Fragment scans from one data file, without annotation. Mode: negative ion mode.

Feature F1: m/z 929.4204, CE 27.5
         m/z       I(rel)
=========================
    378.1657           24
    377.1613          215
    348.1911           24
    347.1872          201
    331.1922           92
    330.1804           99
    330.1431           48
    329.1768         1000
    329.1399          539
    314.1168          175
    285.1862           24
    245.1194           18
    225.0769           17
    221.0822           18
    205.0869          153
    195.0662           79
    191.0712          146
    191.0556           41
    189.0923           16
    180.0429           16
    167.0713           22
    166.0627           18
    165.0553          143
    164.0475           73
    150.0319          126
    149.0239          389
    123.0808          196
    122.0365           19
    121.0288           25
    113.0237           51
     99.0077           19
     93.0337           21
     89.0236           17
     85.0285           67
     71.0491           33
     71.0127           38

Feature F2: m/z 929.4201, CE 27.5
         m/z       I(rel)
=========================
    375.1458           67
    349.2027           28
    332.1956           95
    331.1922         1000
    328.1281           16
    327.1245          169
    312.1011           62
    221.0821           24
    206.0929           11
    205.0869          141
    195.0662           53
    192.0741           10
    191.0711          180
    179.0711           35
    165.0553          111
    164.0474           52
    161.0600           11
    150.0318          101
    149.0239          143
    146.0367           35
    122.0369           12
    121.0287           15

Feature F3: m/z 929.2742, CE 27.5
         m/z       I(rel)
=========================
    516.1240           14
    515.1205           90
    354.0919           85
    353.0883         1000
    192.0591           28
    191.0558          753
    180.0379           14
    179.0345          393
    173.0450           26
    161.0237           43
    155.0342           13
    136.0477           16
    135.0444          402
    134.0368           24
    133.0288           13
    127.0394           12
    111.0443           15
     93.0336           20
     85.0284           39

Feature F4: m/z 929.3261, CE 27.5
         m/z       I(rel)
=========================
    538.1456           76
    537.1414          578
    495.1307           26
    477.1205           39
    389.0885          102
    350.0972           25
    349.0934          329
    347.1867           29
    332.1957           17
    331.1925           23
    329.1390           16
    201.0403          157
    191.0558           28
    188.0437           29
    187.0398          557
    164.0439           16
    163.0396          295
    162.0316           15
    161.0603           62
    147.0445          125
    146.0321           32
    145.0289          831
    144.0529           44
    143.0496         1000
    121.0287           19
    119.0495          330
    117.0338          280
    115.0545           56
    111.0080           25
     97.0286           15
     93.0334           25
     87.0077          145
     85.0283           24
     71.0127           21
     69.0335           16
     68.9970           16

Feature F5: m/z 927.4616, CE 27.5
         m/z       I(rel)
=========================
    927.4615          526
    439.3211           20
    311.0987           16
    161.0450          221
    149.0449           19
    143.0343           42
    139.0028           10
    131.0347           12
    114.0268           21
    113.0235         1000
    101.0234           16
     95.0128          239
     89.0234          116
     87.0078           15
     86.0317           10
     85.0284          596
     84.0206           15
     83.0127           17
     73.0283           10
     72.9920           13
     71.0127          411

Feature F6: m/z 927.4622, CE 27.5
         m/z       I(rel)
=========================
    927.4619         1000
    439.3239           46
    191.0558          199
    161.0449           59
    149.0450           10
    143.0342           24
    139.0029           13
    135.0448           10
    131.0342           58
    114.0271           15
    113.0236          807
    101.0232           32
    100.0111           12
     99.0078          630
     96.9593           25
     95.0129          201
     89.0234           67
     87.0078           19
     86.0319           11
     85.0284          581
     84.0207           13
     83.0127           12
     75.0077           11
     73.0284          127
     72.9919           12
     71.0127          363

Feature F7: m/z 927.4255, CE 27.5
         m/z       I(rel)
=========================
    389.1969           80
    374.1909           63
    373.1876          661
    371.1873          125
    348.1903          111
    347.1871         1000
    331.1768          380
    330.1792           74
    329.1765          729
    313.1665          186
    303.1973           37
    263.1291           51
    221.0661           67
    205.0867           97
    191.0712           98
    189.0919          191
    161.0449          293
    149.0450           99
    143.0344           68
    137.0237           37
    131.0342           48
    127.0757           51
    123.0808          216
    119.0341           92
    113.0236          314
    101.0235          639
     99.0078           41
     97.0284           83
     95.0130           37
     93.0336           54
     89.0234          168
     85.0284          188
     83.0128          153
     73.0284          534
     71.0491          158
     71.0127          612

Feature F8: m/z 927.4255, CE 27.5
         m/z       I(rel)
=========================
    389.1969           80
    374.1909           63
    373.1876          661
    371.1873          125
    348.1903          111
    347.1871         1000
    331.1768          380
    330.1792           74
    329.1765          729
    313.1665          186
    303.1973           37
    263.1291           51
    221.0661           67
    205.0867           97
    191.0712           98
    189.0919          191
    161.0449          293
    149.0450           99
    143.0344           68
    137.0237           37
    131.0342           48
    127.0757           51
    123.0808          216
    119.0341           92
    113.0236          314
    101.0235          639
     99.0078           41
     97.0284           83
     95.0130           37
     93.0336           54
     89.0234          168
     85.0284          188
     83.0128          153
     73.0284          534
     71.0491          158
     71.0127          612

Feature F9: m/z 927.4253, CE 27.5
         m/z       I(rel)
=========================
    417.2129           46
    389.1979           76
    374.1908           58
    373.1877          699
    371.1874          141
    348.1903           91
    347.1871         1000
    331.1769          430
    330.1791           91
    329.1765          770
    313.1666          192
    263.1294           58
    221.0655           43
    205.0868           91
    191.0713           97
    189.0918          188
    161.0451          262
    149.0450           84
    143.0345           64
    137.0239          113
    127.0755           53
    123.0808          195
    119.0342           83
    113.0236          287
    101.0235          586
     99.0077           47
     97.0285           79
     95.0129           43
     93.0336          108
     89.0234          173
     87.0077           47
     85.0284          190
     83.0128          136
     73.0284          457
     71.0491          158
     71.0127          609

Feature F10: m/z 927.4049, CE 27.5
         m/z       I(rel)
=========================
    375.1458          103
    348.1910           32
    347.1872          286
    330.1801          111
    329.1766         1000
    328.1283           34
    327.1246          357
    312.1012          105
    303.1976           16
    285.1871           19
    245.1191           15
    221.0824           17
    209.1182           13
    205.0869          143
    195.0662          121
    191.0711          153
    189.0918           32
    179.0710           82
    166.0583           13
    165.0553          221
    164.0474          108
    161.0966           13
    161.0604           20
    150.0318          192
    149.0238          280
    146.0368           69
    123.0808          202
    122.0367           26
    121.0287           33
    113.0234           13
    109.0288           12
    101.0236           12
     93.0336           20
     85.0286           14
     71.0491           44
     71.0128           22

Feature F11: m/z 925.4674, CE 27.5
         m/z       I(rel)
=========================
    691.4728           17
    491.2137           22
    466.2384           47
    465.2350          444
    415.2347           73
    333.1931           38
    247.0744           26
    233.0947           65
    221.0668          174
    203.0560           59
    191.0562           38
    162.0484           16
    161.0450          445
    155.0348           32
    149.0450          296
    143.0344          129
    131.0343          105
    125.0238           51
    119.0342          140
    113.0236          415
    101.0235         1000
     99.0079           41
     97.0286           26
     96.9686           75
     95.0128           44
     93.0335           17
     89.0234          189
     87.0076           38
     85.0284          144
     83.0128          288
     78.9579           69
     73.0284          881
     72.9920           38
     72.0160           16
     71.0127          827
     69.0335           42

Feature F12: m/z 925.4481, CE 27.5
         m/z       I(rel)
=========================
    925.4465         1000
    599.3613           20
    581.3478           42
    513.3251           19
    485.3287           55
    467.3178           81
    439.3226           14
    389.1631           16
    359.1508           20
    331.1910           12
    314.1855           22
    313.1817          217
    205.0871           27
    191.0558           20
    189.1282           29
    179.0710           95
    164.0475           30
    157.0137           12
    146.0367           39
    139.0030           44
    131.0342           79
    113.0236          301
    111.0079           47
    101.0236           19
     99.0079           84
     96.9591           69
     95.0129           39
     89.0234           85
     87.0076           19
     85.0285          393
     83.0127           24
     75.0077           42
     73.0285           17
     72.9919           30
     71.0127          153
     68.9971           33

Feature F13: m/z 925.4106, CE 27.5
         m/z       I(rel)
=========================
    625.1160           22
    373.2025           17
    369.1552           28
    349.2028          174
    332.1943           17
    331.1923          198
    309.1349           27
    300.0266           22
    299.0205           48
    271.0260           27
    237.1137           37
    207.1026          232
    205.0873           23
    203.0560          139
    191.0713           24
    191.0556           16
    179.1074          199
    166.0951           37
    165.0917         1000
    161.0450           51
    155.0345           41
    151.1123           43
    143.0344           97
    138.0316           19
    127.0757           28
    125.0239           63
    113.0236           93
    101.0235          271
     99.0078           16
     97.0285           35
     85.0284           36
     83.0128          150
     73.0284          498
     72.9920           18
     71.0127          374
     69.0335           22

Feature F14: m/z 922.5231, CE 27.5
         m/z       I(rel)
=========================
    477.2827          107
    476.2794          911
    446.2402           28
    445.2371          275
    280.2368           95
    279.2335         1000
    278.2217           42
    277.2179          567
    214.0486           24
    196.0378          100
    185.0214           18
    152.9952           26
    140.0112           58
    122.0005           10
    110.9845           19
     78.9580          240

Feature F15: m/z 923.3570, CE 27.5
         m/z       I(rel)
=========================
    358.1233           17
    357.1199           99
    313.1816           17
    237.0768           12
    219.0663           30
    196.0692           17
    195.0661          172
    151.0759           54
    125.0240           10
     89.9903           12
     88.9870         1000

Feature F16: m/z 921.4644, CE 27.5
         m/z       I(rel)
=========================
    921.4643          378
    867.4802           28
    675.3597           82
    657.3469           43
    607.2582           56
    589.2498           80
    415.1469          133
    398.1388           46
    397.1360          728
    379.1249          152
    323.0981           31
    305.0891           25
    287.0771           30
    278.2216           52
    277.2180          589
    235.0823           51
    227.1290          309
    221.0658           23
    210.1218           65
    209.1182         1000
    179.0563           44
    171.1028           17
    163.1119           19
    161.0451           41
    143.0341           21
    125.0238           53
    119.0343           49
    113.0236           53
    101.0234          106
     89.0235          121
     87.0076           43
     85.0284           25
     83.0491           33
     81.0337           21
     72.9919           17
     71.0128          134

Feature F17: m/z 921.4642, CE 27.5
         m/z       I(rel)
=========================
    921.4644          348
    867.4810           26
    675.3613           41
    657.3455           30
    607.2615           93
    589.2502           86
    415.1464          122
    398.1381           52
    397.1359          583
    380.1296           18
    379.1257          151
    323.1009           31
    305.0877           26
    287.0775           20
    278.2213           58
    277.2178          492
    235.0821           57
    227.1291          216
    210.1218           56
    209.1182         1000
    191.0554           18
    179.0558           67
    171.1023           41
    163.1127           31
    161.0453           33
    143.0343           24
    125.0238           52
    119.0343           39
    113.0235           51
    101.0234          108
     97.0284           20
     89.0234          103
     87.0076           42
     85.0284           31
     83.0490           32
     71.0127          199

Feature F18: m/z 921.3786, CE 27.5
         m/z       I(rel)
=========================
    389.1974           10
    371.1867           11
    367.1407           22
    348.1901           16
    347.1872          201
    329.1768           35
    303.1973           50
    164.0794           36
    163.0760          970
    149.0555           37
    148.0524         1000
    147.0450           11
    109.0287           13
     71.0127           11

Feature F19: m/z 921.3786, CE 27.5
         m/z       I(rel)
=========================
    389.1974           10
    371.1867           11
    367.1407           22
    348.1901           16
    347.1872          201
    329.1768           35
    303.1973           50
    164.0794           36
    163.0760          970
    149.0555           37
    148.0524         1000
    147.0450           11
    109.0287           13
     71.0127           11

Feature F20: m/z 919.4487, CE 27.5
         m/z       I(rel)
=========================
    919.4498          456
    884.4703          252
    883.4724         1000
    865.4662          107
    675.3655          158
    657.3553           45
    605.2476          112
    587.2348           49
    415.2520           87
    415.1469          165
    398.1404           59
    397.1362          845
    379.1245          116
    278.2211           42
    277.2180          626
    235.0826           91
    225.1132          321
    209.1187           47
    207.1026          761
    179.0556           52
    163.1124           89
    161.0452           64
    143.0345           35
    125.0230           42
    119.0341           49
    113.0238           96
    109.0652          201
    101.0237          125
     97.0285           63
     96.9590          158
     89.0235          232
     88.9870          238
     85.0286           28
     71.0127          151

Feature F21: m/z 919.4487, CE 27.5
         m/z       I(rel)
=========================
    919.4510          464
    884.4759          241
    883.4719         1000
    865.4629           58
    675.3608           66
    657.3508           40
    623.2568          142
    605.2456          229
    587.2297           52
    415.1464          177
    398.1393           79
    397.1362          622
    379.1271          120
    278.2213           46
    277.2178          491
    235.0822           60
    225.1135          396
    209.1190           48
    207.1028          833
    199.1340           50
    179.0558           50
    163.1123          112
    161.0450           57
    125.0239           88
    119.0343           36
    113.0238          107
    109.0651          199
    101.0234          124
     99.0079           48
     97.0286           69
     96.9592           70
     89.0235          148
     88.9871           86
     87.0078           42
     85.0284           45
     71.0128          124

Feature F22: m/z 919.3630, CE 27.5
         m/z       I(rel)
=========================
    671.3088           21
    400.1340           38
    399.1303          402
    357.1199           88
    339.1087           12
    314.1852           11
    313.1817          127
    249.0769           18
    237.0770           62
    219.0663          142
    209.0818           19
    205.0868           13
    196.0695           48
    195.0661         1000
    191.0711           13
    189.1283           17
    152.0793           13
    151.0759          351
    151.0033           10
    149.0240           11
    125.0237           56
    122.0365           13
    111.0443           32
    109.0650           21
     81.0335           34

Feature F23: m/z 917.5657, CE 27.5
         m/z       I(rel)
=========================
    404.2533          127
    403.2500         1000
    317.2129           84
    278.2214           42
    277.2180          442
    253.0933           72
    235.0829           11
    191.0560           23
    123.0808           21
    111.0809           10
    101.0234           12
     89.0235           11
     85.0285          276
     83.0492           43
     71.0127           16
     69.0334           11

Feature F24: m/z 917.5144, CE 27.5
         m/z       I(rel)
=========================
    607.2637           28
    417.2659           19
    415.1472           68
    398.1381           25
    397.1361          310
    379.1250           75
    305.0883           14
    287.0780           16
    278.2213           37
    277.2179          411
    235.0822           33
    227.1290           97
    210.1218           53
    209.1183         1000
    191.0563           21
    179.0558           33
    165.1283           27
    163.1127           33
    161.0451           31
    143.0343           21
    125.0236           51
    119.0342           32
    113.0235           56
    101.0235           91
     99.0443           16
     97.0283           21
     89.0234          105
     87.0079           26
     85.0284           33
     83.0492           44
     83.0128           18
     81.0335           16
     80.0257           13
     73.0284           15
     71.0127          137
     69.0334           12

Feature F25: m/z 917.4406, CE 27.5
         m/z       I(rel)
=========================
    511.2556           27
    391.2127           34
    373.2015           39
    362.1898           56
    361.1875          781
    350.2054           66
    349.2027          705
    332.1950           85
    331.1922         1000
    319.1767           94
    313.1821           72
    299.0202          133
    271.0248           50
    205.0869          103
    203.0551           55
    191.0714          140
    191.0555           99
    163.0394           28
    161.0450           99
    157.1228          268
    153.0187           37
    139.1122           49
    135.0079           36
    127.1122           71
    127.0757          103
    113.0235          172
    101.0235          173
     99.0807           55
     99.0081           59
     97.0284           26
     95.0130           31
     89.0235           40
     85.0284          172
     83.0128           41
     73.0284          106
     71.0127          349

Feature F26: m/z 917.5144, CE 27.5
         m/z       I(rel)
=========================
    607.2637           28
    417.2659           19
    415.1472           68
    398.1381           25
    397.1361          310
    379.1250           75
    305.0883           14
    287.0780           16
    278.2213           37
    277.2179          411
    235.0822           33
    227.1290           97
    210.1218           53
    209.1183         1000
    191.0563           21
    179.0558           33
    165.1283           27
    163.1127           33
    161.0451           31
    143.0343           21
    125.0236           51
    119.0342           32
    113.0235           56
    101.0235           91
     99.0443           16
     97.0283           21
     89.0234          105
     87.0079           26
     85.0284           33
     83.0492           44
     83.0128           18
     81.0335           16
     80.0257           13
     73.0284           15
     71.0127          137
     69.0334           12

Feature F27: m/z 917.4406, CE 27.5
         m/z       I(rel)
=========================
    511.2556           27
    391.2127           34
    373.2015           39
    362.1898           56
    361.1875          781
    350.2054           66
    349.2027          705
    332.1950           85
    331.1922         1000
    319.1767           94
    313.1821           72
    299.0202          133
    271.0248           50
    205.0869          103
    203.0551           55
    191.0714          140
    191.0555           99
    163.0394           28
    161.0450           99
    157.1228          268
    153.0187           37
    139.1122           49
    135.0079           36
    127.1122           71
    127.0757          103
    113.0235          172
    101.0235          173
     99.0807           55
     99.0081           59
     97.0284           26
     95.0130           31
     89.0235           40
     85.0284          172
     83.0128           41
     73.0284          106
     71.0127          349

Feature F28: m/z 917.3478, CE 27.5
         m/z       I(rel)
=========================
    874.3596           40
    873.3568          137
    670.2961           35
    669.2934          180
    651.2834           13
    495.2407           25
    338.0972           23
    337.0936          277
    331.1943           10
    313.1820           21
    192.0593           34
    191.0559         1000
    173.0451          107
    163.0396           92
    155.0344           14
    145.0289           22
    127.0392           16
    119.0495          105
    111.0444           42
    109.0289           11
     97.0286           15
     96.9592           70
     93.0336          321
     87.0077           70
     85.0285           61
     81.0335           10
     71.0127           27
     69.0334           15
     67.0178           40

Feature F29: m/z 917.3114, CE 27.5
         m/z       I(rel)
=========================
    500.1289           24
    499.1256          237
    354.0916           57
    353.0884          707
    338.0962           19
    337.0935          303
    319.0822           14
    195.0658           14
    192.0597           33
    191.0558         1000
    180.0382           17
    179.0345          393
    173.0452           82
    163.0396          142
    161.0238           76
    155.0343           19
    152.0110           41
    145.0286           23
    136.0479           23
    135.0445          366
    134.0367           31
    133.0286           26
    127.0390           14
    119.0495           70
    113.0236           14
    111.0443           30
    109.0287           16
    108.0208           25
    107.0488           11
    101.0235           11
     93.0336          102
     87.0078           25
     85.0284           47
     78.9580           17
     71.0128           31
     67.0177           13

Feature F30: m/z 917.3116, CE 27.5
         m/z       I(rel)
=========================
    917.2999           10
    500.1317           22
    499.1256          205
    354.0920           50
    353.0884          642
    338.0973           25
    337.0936          330
    335.0783           11
    319.0823           11
    192.0594           33
    191.0558         1000
    180.0379           17
    179.0346          369
    173.0452           77
    163.0396          193
    161.0240           63
    155.0343           24
    152.0111           16
    145.0290           20
    136.0478           14
    135.0445          375
    134.0370           23
    133.0288           21
    127.0393           11
    119.0494           99
    111.0443           26
    101.0232           14
     93.0336           95
     87.0076           21
     85.0284           45
     73.0284           10
     71.0127           22
     67.0178           11

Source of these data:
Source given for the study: Solidago canadensis
Mass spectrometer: Q Exactive
Project: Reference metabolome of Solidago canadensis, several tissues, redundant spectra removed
